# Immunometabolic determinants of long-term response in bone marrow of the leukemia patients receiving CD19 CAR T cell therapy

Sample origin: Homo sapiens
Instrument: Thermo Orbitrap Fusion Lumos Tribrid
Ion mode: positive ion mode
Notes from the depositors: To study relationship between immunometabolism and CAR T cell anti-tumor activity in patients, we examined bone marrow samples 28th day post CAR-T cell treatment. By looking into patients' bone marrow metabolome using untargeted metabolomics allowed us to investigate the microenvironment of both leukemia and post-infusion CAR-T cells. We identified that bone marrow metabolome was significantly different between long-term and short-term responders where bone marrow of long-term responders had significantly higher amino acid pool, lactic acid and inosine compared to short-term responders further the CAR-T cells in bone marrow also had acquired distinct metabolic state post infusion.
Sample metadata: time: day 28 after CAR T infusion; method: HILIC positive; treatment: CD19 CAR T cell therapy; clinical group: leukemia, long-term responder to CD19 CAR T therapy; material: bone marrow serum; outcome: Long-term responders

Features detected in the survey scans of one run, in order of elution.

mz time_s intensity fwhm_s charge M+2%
310.8474 410 1.3e6 6 - -
273.1364 410 4.2e5 9 - -
364.9029 410 3.7e5 5 - -
312.8451 410 3.3e5 6 - -
292.8820 410 2.7e5 5 - -
460.8822 410 2.4e5 4 - -
362.9048 411 1.0e6 6 - -
168.9488 411 5.1e5 5 - -
164.9350 411 2.7e5 6 - -
237.8915 411 2.7e5 6 - -
139.9146 411 2.4e5 18 - -
416.8561 411 2.3e5 2 - -
604.7789 411 1.8e5 5 - -
666.7604 411 1.7e5 4 - -
630.8219 411 1.3e6 4 - -
318.8786 411 1.1e6 4 - -
178.2904 411 9.6e5 2 - -
83.2229 411 5.1e5 5 - -
264.9278 411 4.6e5 5 - -
728.7983 411 4.5e5 4 - -
79.9897 411 4.2e5 6 - -
506.8009 411 4.1e5 5 - -
514.8723 411 3.8e5 6 - -
83.2245 411 3.8e5 4 - -
190.9119 411 3.5e5 5 - -
320.8771 411 3.5e5 4 - -
558.8579 411 2.8e5 4 - -
514.8319 411 2.1e5 4 - -
288.8894 411 2.0e5 6 - -
116.8909 411 1.8e5 6 - -
83.7226 411 1.7e5 4 - -
140.9363 412 1.1e6 5 - -
178.2881 412 1.0e6 6 - -
334.8685 412 5.1e5 3 - -
504.8036 412 4.7e5 5 - -
220.9017 412 4.2e5 4 - -
122.9245 412 3.0e5 4 - -
180.9665 412 2.3e5 6 - -
83.7237 412 2.0e5 2 - -
77.9264 412 2.0e5 4 - -
610.8510 412 4.5e5 5 - -
372.8292 413 6.5e5 6 - -
470.8060 413 2.8e5 6 - -
374.8271 413 2.7e5 6 - -
192.9066 413 2.2e5 7 - -
178.8735 414 9.4e5 8 - -
416.8957 414 8.4e5 6 - -
290.8839 414 8.1e5 7 - -
164.9463 414 3.0e5 11 - -
233.9932 414 2.8e5 5 - -
312.9024 414 5.3e5 8 - -
224.0685 414 4.0e5 3 - -
316.0946 414 3.0e5 10 - -
158.0402 414 2.5e5 3 - -
157.0454 414 1.7e5 3 - -
186.1125 415 7.9e5 3 - -
89.0345 415 5.1e5 3 - -
332.0896 415 3.3e5 5 - -
424.2826 415 3.1e5 5 1 -
176.0110 415 2.3e5 3 - -
304.0949 415 1.7e5 3 - -
233.0789 415 1.0e6 12 1 8
329.2090 415 4.5e5 12 1 -
189.0524 415 4.4e5 12 - -
300.9464 415 3.8e5 4 - -
277.1048 415 3.1e5 12 - -
138.0549 415 2.7e5 3 - -
130.0975 415 2.4e5 6 - -
437.2067 415 2.2e5 5 - -
120.9662 415 2.0e5 8 - -
296.9279 415 1.8e5 4 - -
292.8760 415 1.7e5 5 - -
96.9277 415 1.6e5 6 - -
357.2401 415 1.6e5 5 - -
104.1070 416 4.6e5 8 - -
323.9472 416 2.6e5 5 - -
202.9693 416 2.1e5 11 - -
100.0869 416 1.9e5 8 - -
225.9703 416 1.7e6 5 1 13
160.9013 416 5.3e5 10 - -
167.0485 416 1.7e5 5 - -
124.0869 417 5.3e5 3 - -
307.9734 417 2.0e5 5 - -
89.0345 418 6.4e5 7 - -
133.0318 418 1.9e6 4 1 4
102.0372 418 1.3e6 5 1 4
209.9962 418 8.2e5 4 1 -
247.1663 418 4.8e5 18 - -
104.0528 418 4.1e5 4 - -
148.0427 418 2.0e5 5 - -
195.0530 419 1.1e6 6 1 8
194.8547 419 3.7e5 12 - -
194.0222 419 1.9e5 5 - -
102.0549 419 1.9e5 8 - -
258.1700 419 1.6e5 6 - -
146.0812 419 4.9e5 5 - -
118.1225 419 4.1e5 17 - -
265.1768 419 2.5e5 13 - -
102.0913 419 2.2e5 6 - -
116.0818 420 2.9e5 3 - -
99.0552 420 2.4e5 5 - -
74.0964 421 1.2e6 8 - -
125.1073 421 8.6e5 9 - -
179.0791 421 7.6e5 4 1 -
150.0774 421 5.9e5 4 - -
88.0756 421 4.2e5 12 - -
122.0811 421 2.6e5 5 - -
198.0695 421 2.4e5 6 - -
112.0617 421 2.1e5 8 - -
187.1440 421 2.0e5 10 - -
83.0603 421 8.3e5 8 - -
124.0868 421 6.4e5 5 - -
125.0821 421 3.9e5 7 - -
130.1589 421 3.1e5 20 - -
377.1660 421 2.0e5 19 - -
308.2793 421 1.8e5 19 - -
262.1648 422 1.8e6 4 1 -
265.1624 422 1.4e6 16 - -
139.1228 422 2.7e5 17 - -
178.8806 422 2.0e5 13 - -
116.0816 422 7.7e5 2 - -
157.9744 422 3.4e5 17 - -
241.1544 422 3.0e5 15 - -
97.0758 422 2.9e5 14 - -
199.0011 423 1.5e6 17 1 -
83.0601 423 8.2e5 7 - -
181.0283 423 8.1e5 20 - -
99.0550 423 6.3e5 8 - -
532.2505 423 4.8e5 16 - -
230.1246 423 3.3e5 2 - -
139.9877 423 3.1e5 16 - -
221.9563 423 2.3e5 5 - -
210.9927 423 2.2e5 17 - -
478.2054 423 1.8e5 4 - -
200.0230 423 3.6e5 19 - -
537.8778 423 3.5e5 16 - -
175.0011 423 1.7e5 16 - -
144.9272 424 2.6e5 8 - -
202.2166 424 2.1e5 18 - -
74.0962 425 1.1e6 4 - -
205.9818 425 3.8e5 10 - -
204.5227 425 1.9e5 6 - -
324.0806 425 1.8e5 4 - -
125.0708 425 1.7e5 19 - -
205.1201 425 1.9e6 5 - -
183.0049 425 7.2e5 4 - -
104.9920 425 5.8e5 10 - -
180.9783 425 2.5e5 12 - -
120.0806 425 2.5e5 20 - -
178.2871 425 1.8e5 6 - -
144.1014 426 1.5e6 5 1 -
167.0309 426 1.2e6 4 - -
407.2372 426 3.6e5 2 - -
308.1074 426 3.4e5 3 - -
203.7216 426 3.0e5 5 - -
291.2528 426 2.9e5 17 - -
207.2913 426 2.1e5 5 - -
320.0630 426 2.1e5 4 - -
171.1490 426 1.9e5 21 - -
201.0258 426 1.9e5 6 - -
160.0964 426 1.8e5 6 - -
145.0490 426 7.3e5 5 - -
200.9966 426 6.1e5 17 - -
399.2501 426 3.4e5 20 - -
223.1689 426 2.3e5 2 - -
84.0806 426 2.1e5 12 - -
98.9186 426 1.7e5 12 - -
74.0961 427 1.2e6 3 - -
122.0807 427 5.3e5 6 - -
96.9216 427 3.3e5 15 - -
239.1487 427 2.9e5 21 - -
178.2894 427 2.8e5 4 - -
162.0131 427 2.0e5 3 - -
302.0900 427 2.0e5 4 - -
162.1118 427 1.7e5 7 - -
554.9043 428 2.9e5 16 - -
533.2539 428 1.8e5 15 - -
91.0498 428 4.6e5 3 - -
118.0858 429 1.7e6 5 - -
125.1072 429 8.2e5 5 - -
217.1042 429 6.5e5 13 - -
205.0678 429 5.4e5 8 - -
225.2071 429 4.5e5 17 - -
173.0782 429 2.1e5 13 - -
218.0422 429 1.9e5 6 - -
106.0860 429 1.6e6 5 - -
195.1225 429 1.2e6 23 1 -
74.0963 429 1.2e6 4 - -
194.1173 429 3.2e5 14 - -
168.1128 429 2.3e5 4 - -
198.0971 429 1.9e5 7 - -
122.0810 430 1.0e6 5 - -
91.0501 430 6.5e5 5 - -
151.0963 430 5.4e5 25 - -
215.1386 430 5.1e5 9 - -
96.0554 430 2.8e5 5 - -
149.0958 430 2.3e5 16 - -
111.0551 430 1.7e5 19 - -
112.0868 430 5.9e5 2 - -
190.0083 430 5.7e5 7 - -
278.1383 430 3.6e5 20 - -
252.0193 430 3.3e5 18 - -
228.0194 430 3.1e5 16 - -
174.1235 430 2.4e5 5 - -
158.0122 430 2.3e5 19 - -
220.1080 430 1.6e5 6 - -
74.0236 431 6.7e5 2 - -
125.1298 431 5.4e5 2 - -
141.0768 431 1.8e5 7 - -
130.0861 432 7.9e5 5 - -
79.1246 432 5.3e5 2 - -
95.0603 432 3.8e5 5 - -
221.0243 432 3.3e5 8 - -
192.0606 432 3.1e5 5 - -
170.0787 432 2.4e5 4 - -
234.0271 432 1.8e5 4 - -
266.1383 432 1.7e5 8 - -
228.1958 432 1.6e5 19 - -
220.0298 432 3.1e5 6 1 -
294.1335 432 2.1e5 19 - -
306.1997 432 2.0e5 2 - -
140.0017 433 1.4e6 20 1 -
279.0384 433 6.9e5 6 - -
196.0231 433 6.4e5 3 - -
186.1124 433 5.9e5 5 - -
242.0772 433 5.5e5 4 - -
295.0956 433 3.0e5 3 - -
83.0682 433 2.9e5 4 - -
162.0760 433 2.7e5 5 - -
81.1279 433 2.6e5 3 - -
218.0923 433 2.0e5 5 - -
244.0725 433 1.8e5 3 - -
307.1853 433 1.8e5 3 - -
363.0894 433 1.6e5 6 - -
79.1247 433 1.3e6 3 - -
80.9477 433 5.1e5 7 - -
162.9067 433 3.4e5 9 - -
360.1123 433 2.7e5 3 - -
115.0614 433 2.4e5 3 - -
329.1672 433 2.2e5 3 - -
382.1318 433 2.1e5 3 - -
321.1169 433 1.8e5 2 - -
184.8890 434 3.2e5 2 - -
591.3131 434 3.2e5 2 - -
126.1403 434 8.8e5 5 1 78
128.9535 434 7.9e5 4 - -
186.0743 434 3.7e5 2 - -
133.9825 434 3.3e5 2 - -
140.0682 434 3.3e5 2 - -
182.0812 435 1.2e6 2 - -
226.9879 435 5.9e5 4 - -
333.1004 436 1.4e6 2 - -
292.9598 436 1.0e6 2 - -
284.9723 436 8.0e5 2 - -
390.0510 436 7.4e5 3 - -
308.0482 436 5.6e5 2 - -
244.9540 436 1.9e6 6 - -
652.0521 437 1.6e6 3 - -
284.0343 437 1.4e6 3 - -
104.9878 437 1.9e6 7 - -
366.0372 437 7.8e5 2 - -
463.0152 437 6.0e5 8 - -
246.9509 437 4.9e5 4 - -
381.0117 438 7.8e5 8 - -
104.9978 439 1.3e6 4 - -
408.9607 439 6.9e5 5 - -
322.9703 439 5.3e5 6 - -
257.1628 440 9.7e5 10 - -
87.7497 440 9.5e5 8 - -
87.7513 440 8.6e5 7 - -
108.2525 440 7.4e5 6 - -
761.5180 440 7.4e5 3 - -
418.9893 440 7.2e5 8 - -
273.8013 440 5.5e5 9 - -
108.2505 440 1.0e6 7 - -
283.0140 440 9.4e5 7 - -
720.5165 440 7.6e5 2 - -
128.7514 440 5.7e5 6 - -
264.3219 440 5.6e5 5 - -
336.9861 440 5.5e5 8 - -
75.4459 440 5.1e5 6 - -
128.7537 440 4.3e5 3 - -
228.0218 441 8.6e5 8 - -
148.0039 441 1.9e6 4 - -
497.9985 441 1.9e6 3 - -
638.0122 441 1.3e6 6 - -
580.0007 441 1.1e6 4 - -
447.0191 441 5.4e5 4 - -
116.9923 442 4.9e5 3 - -
165.0134 443 1.4e6 5 - -
297.9888 443 9.5e5 5 - -
133.9824 444 9.5e5 5 - -
118.0862 445 6.6e5 6 - -
366.9753 445 5.1e5 4 - -
406.0439 445 4.7e5 5 - -
335.1099 445 3.4e5 5 - -
408.0589 445 2.9e5 3 - -
127.1398 445 2.3e5 17 - -
292.9600 446 1.1e6 4 - -
128.9535 446 8.2e5 5 - -
374.9625 446 7.9e5 4 - -
556.9952 446 5.8e5 3 - -
226.9880 446 5.5e5 4 - -
242.0376 446 5.0e5 5 - -
408.9601 446 4.9e5 4 - -
202.9693 446 4.7e5 5 - -
638.9982 446 4.1e5 3 - -
456.9658 446 4.1e5 5 - -
488.0465 446 4.0e5 4 - -
538.9685 446 3.9e5 3 - -
326.9571 446 3.9e5 5 - -
408.3085 446 3.2e5 27 - -
187.0140 446 3.0e5 5 - -
80.9478 446 3.0e5 5 - -
98.0576 446 2.8e5 5 - -
79.1247 446 2.2e5 5 - -
337.1048 446 1.6e5 5 - -
502.0258 446 1.0e6 3 - -
498.1125 446 7.1e5 5 - -
584.0291 446 5.9e5 2 - -
448.9787 446 3.8e5 3 - -
277.9989 446 2.9e5 2 - -
244.0537 446 2.4e5 5 - -
322.9706 446 1.7e5 3 - -
178.2904 447 7.7e5 4 - -
195.9957 447 4.4e5 3 - -
140.0682 447 3.3e5 6 - -
171.1036 447 2.4e5 5 - -
599.0188 447 1.5e6 5 1 -
318.0475 447 5.5e5 2 - -
162.0761 447 3.0e5 31 - -
336.1162 447 2.4e5 4 - -
519.0255 448 1.2e6 3 1 -
601.0293 448 4.6e5 3 - -
348.9860 448 2.5e5 3 - -
166.0167 448 1.2e6 2 - -
162.9978 448 9.6e5 3 - -
204.1230 448 7.6e5 4 - -
332.0323 448 7.1e5 2 - -
184.9799 448 6.6e5 3 - -
329.0133 448 6.5e5 2 - -
307.0316 448 6.0e5 2 - -
310.0504 448 4.5e5 2 - -
157.0972 448 3.6e5 3 - -
532.2509 448 3.4e5 2 - -
603.0382 448 2.2e5 2 - -
228.9973 448 1.7e5 3 - -
266.9831 449 4.6e5 3 - -
76.0757 449 2.1e5 9 - -
763.0242 450 3.5e5 4 - -
262.0382 450 3.4e5 2 - -
376.9718 450 2.0e5 7 - -
418.1184 450 1.7e5 3 - -
284.9724 450 1.3e6 6 - -
761.0157 450 1.1e6 3 1 -
135.0028 450 9.0e5 20 - -
498.1124 450 6.4e5 5 - -
104.9881 450 4.7e5 10 - -
179.0793 450 3.3e5 3 - -
277.0892 450 2.9e5 2 - -
421.2328 450 2.8e5 24 - -
488.0475 450 2.3e5 3 - -
288.1209 450 1.8e5 19 - -
188.9998 451 1.1e6 7 - -
416.1096 451 6.7e5 5 - -
366.9752 451 5.2e5 5 - -
556.9950 451 4.6e5 5 - -
246.9511 451 4.1e5 6 - -
456.9657 451 4.0e5 5 - -
326.9571 451 3.9e5 5 - -
350.9811 451 3.0e5 4 - -
538.9688 451 2.6e5 4 - -
335.1099 451 2.4e5 5 - -
406.0438 451 2.4e5 5 - -
463.0151 451 2.3e5 4 - -
263.1369 451 2.2e5 13 - -
165.0130 451 1.8e5 6 - -
245.0996 451 1.7e5 26 - -
545.0185 451 1.6e5 5 - -
178.2892 451 9.3e5 3 - -
408.9602 451 4.2e5 5 - -
580.1151 451 3.2e5 3 - -
271.0019 452 1.4e6 3 - -
292.9599 452 1.2e6 5 - -
638.9986 452 2.2e5 4 - -
226.1050 452 1.9e5 6 - -
280.1883 452 1.8e5 24 - -
244.9541 452 1.2e6 5 - -
374.9626 452 8.0e5 5 - -
226.9881 452 7.8e5 5 - -
74.0964 452 6.4e5 12 - -
326.0562 452 5.2e5 6 - -
250.1777 452 4.2e5 23 - -
357.2611 452 3.7e5 33 - -
490.9631 452 3.5e5 5 - -
448.9786 452 3.4e5 6 - -
266.1733 452 2.4e5 9 - -
166.0863 452 2.3e5 5 - -
283.0140 452 1.9e5 5 - -
95.0604 452 1.9e5 28 - -
